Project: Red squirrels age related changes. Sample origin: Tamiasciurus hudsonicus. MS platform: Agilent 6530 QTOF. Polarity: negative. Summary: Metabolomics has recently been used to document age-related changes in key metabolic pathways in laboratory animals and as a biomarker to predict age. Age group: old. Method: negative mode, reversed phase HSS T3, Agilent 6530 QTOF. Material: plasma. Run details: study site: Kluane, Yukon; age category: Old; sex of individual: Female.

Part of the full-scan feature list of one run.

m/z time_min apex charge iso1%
925.664 26.63 1.0e4 1 57
726.535 26.63 4.0e3 1 57
640.589 26.63 3.7e3 1 37
915.635 26.63 3.5e3 1 55
943.623 26.63 3.1e3 1 70
173.957 26.63 3.1e3 - -
847.647 26.64 7.4e3 1 48
630.560 26.64 5.2e3 1 43
714.626 26.65 2.3e3 1 55
983.622 26.66 1.8e3 1 65
704.596 26.67 3.6e3 1 61
801.575 26.67 2.2e3 1 41
159.947 26.67 2.0e3 - -
164.915 26.67 1.5e3 - -
800.571 26.69 3.7e3 - -
684.615 26.72 6.8e3 1 40
680.571 26.72 1.9e3 - -
872.635 26.72 1.8e3 1 54
776.550 26.73 2.5e3 1 53
768.561 26.73 1.9e3 1 53
230.872 26.74 1.5e3 - -
102.933 26.78 3.2e3 - -
629.492 26.78 2.8e3 1 41
102.954 26.78 2.4e3 - -
928.624 26.80 2.1e3 - -
303.898 26.82 1.5e3 - -
860.638 26.82 5.0e3 1 57
652.588 26.82 2.9e3 1 50
479.321 26.82 1.8e3 1 49
929.623 26.82 1.4e3 1 45
738.534 26.83 6.4e3 1 59
102.940 26.83 3.3e3 - -
642.560 26.84 6.4e3 1 46
289.918 26.85 1.7e3 - -
164.923 26.86 2.1e3 - -
173.930 26.87 5.0e3 - -
796.577 26.91 6.1e3 1 60
710.633 26.91 1.5e3 1 50
700.602 26.92 2.8e3 1 44
230.872 26.93 1.7e3 - -
862.651 26.97 1.4e3 1 61
102.933 26.97 3.2e3 - -
102.953 27.00 2.4e3 - -
862.641 27.03 1.5e3 - -
764.553 27.04 1.6e3 1 47
230.870 27.05 2.1e3 - -
200.859 27.05 2.0e3 - -
321.210 27.06 5.8e3 1 22
249.844 27.07 1.5e3 - -
665.536 27.10 2.6e3 1 49
655.507 27.11 1.0e4 1 40
159.949 27.12 1.5e3 - -
164.918 27.13 1.6e3 - -
362.946 27.14 1.5e3 - -
903.634 27.15 2.3e3 1 55
835.647 27.16 4.3e3 - -
173.957 27.17 2.9e3 - -
931.623 27.17 1.8e3 1 66
981.650 27.17 2.5e3 1 57
203.972 27.17 1.6e3 - -
971.622 27.17 1.6e3 1 63
913.664 27.18 6.2e3 1 56
836.650 27.18 2.3e3 - -
837.646 27.18 2.2e3 1 49
207.923 27.18 2.2e3 - -
164.925 27.18 1.7e3 - -
729.383 27.23 2.1e3 - -
159.947 27.23 1.7e3 - -
218.954 27.27 1.6e3 - -
102.941 27.27 3.0e3 - -
764.550 27.29 1.7e3 1 51
423.420 27.32 4.0e3 1 34
910.654 27.32 2.7e3 - -
138.895 27.32 1.6e3 - -
871.685 27.33 1.5e3 - -
173.929 27.34 4.3e3 - -
599.320 27.37 7.7e3 1 36
718.613 27.37 2.2e3 1 55
814.587 27.38 4.1e3 1 64
102.933 27.38 3.1e3 - -
102.953 27.38 2.5e3 - -
846.663 27.43 2.6e3 - -
942.632 27.43 1.9e3 - -
886.654 27.44 4.4e3 - -
690.602 27.44 4.0e3 - -
887.645 27.44 2.9e3 - -
942.637 27.44 2.0e3 - -
954.643 27.45 1.7e3 1 63
856.688 27.46 2.1e3 1 54
847.658 27.46 1.5e3 - -
688.603 27.47 9.6e3 1 47
698.632 27.47 4.7e3 1 46
691.601 27.47 1.9e3 1 27
164.923 27.47 1.8e3 - -
782.572 27.47 1.8e3 1 58
173.927 27.49 4.1e3 - -
230.871 27.49 2.0e3 - -
102.934 27.54 3.0e3 - -
173.926 27.57 3.9e3 - -
750.555 27.57 2.1e3 1 46
164.924 27.57 1.7e3 - -
230.870 27.61 1.7e3 - -
173.929 27.62 3.8e3 - -
102.941 27.62 3.3e3 - -
887.568 27.65 1.7e3 - -
198.931 27.66 2.4e3 - -
230.872 27.66 1.6e3 - -
173.927 27.72 4.1e3 - -
284.878 27.72 1.7e3 - -
541.271 27.74 2.0e3 1 37
200.858 27.77 2.3e3 - -
475.289 27.78 6.5e3 1 16
692.620 27.79 5.3e3 1 56
226.978 27.80 1.5e3 - -
102.953 27.82 2.4e3 - -
173.930 27.84 4.1e3 - -
205.840 27.92 2.2e3 - -
646.237 27.93 1.5e3 1 42
849.662 27.96 4.1e3 1 61
985.641 27.97 1.9e3 - -
927.679 27.97 6.4e3 1 62
995.666 27.97 2.8e3 1 60
164.921 27.97 1.8e3 - -
159.947 27.97 1.7e3 - -
945.640 27.97 1.7e3 1 63
218.956 27.97 1.6e3 - -
203.972 27.97 1.6e3 1 24
917.650 27.98 2.5e3 1 54
173.928 27.99 5.6e3 - -
192.928 27.99 1.5e3 - -
192.927 28.06 1.6e3 - -
102.953 28.09 2.5e3 - -
164.922 28.09 1.9e3 - -
102.934 28.10 3.4e3 - -
284.878 28.11 1.7e3 - -
778.567 28.17 1.9e3 1 72
230.871 28.18 1.8e3 - -
668.620 28.21 1.8e3 1 41
754.566 28.22 5.9e3 1 58
658.591 28.22 4.1e3 1 45
102.943 28.28 2.9e3 - -
712.647 28.34 3.7e3 1 46
702.618 28.35 8.3e3 1 52
796.582 28.37 1.7e3 - -
780.582 28.45 1.5e3 1 60
764.569 28.51 1.8e3 - -
792.579 28.69 2.1e3 1 64
696.607 28.69 1.7e3 1 59
132.869 28.71 1.5e3 - -
742.538 28.78 2.5e3 - -
284.878 28.88 1.5e3 - -
102.954 29.00 2.7e3 - -
164.924 29.00 2.0e3 - -
230.872 29.03 2.0e3 - -
159.947 29.04 1.6e3 - -
164.921 29.13 1.9e3 - -
164.923 29.22 2.0e3 - -
769.581 29.23 2.0e3 1 45
230.872 29.23 1.9e3 - -
672.607 29.24 3.0e3 1 49
768.580 29.26 3.0e3 - -
941.664 29.32 1.5e3 1 69
914.686 29.33 1.8e3 1 59
451.452 29.36 4.6e3 1 40
164.917 29.41 1.5e3 - -
102.954 29.50 2.6e3 - -
230.875 29.56 1.5e3 - -
778.587 29.57 2.1e3 1 58
230.872 29.68 1.5e3 - -
102.944 29.73 3.2e3 - -
164.920 29.79 1.8e3 - -
200.858 29.88 1.8e3 - -
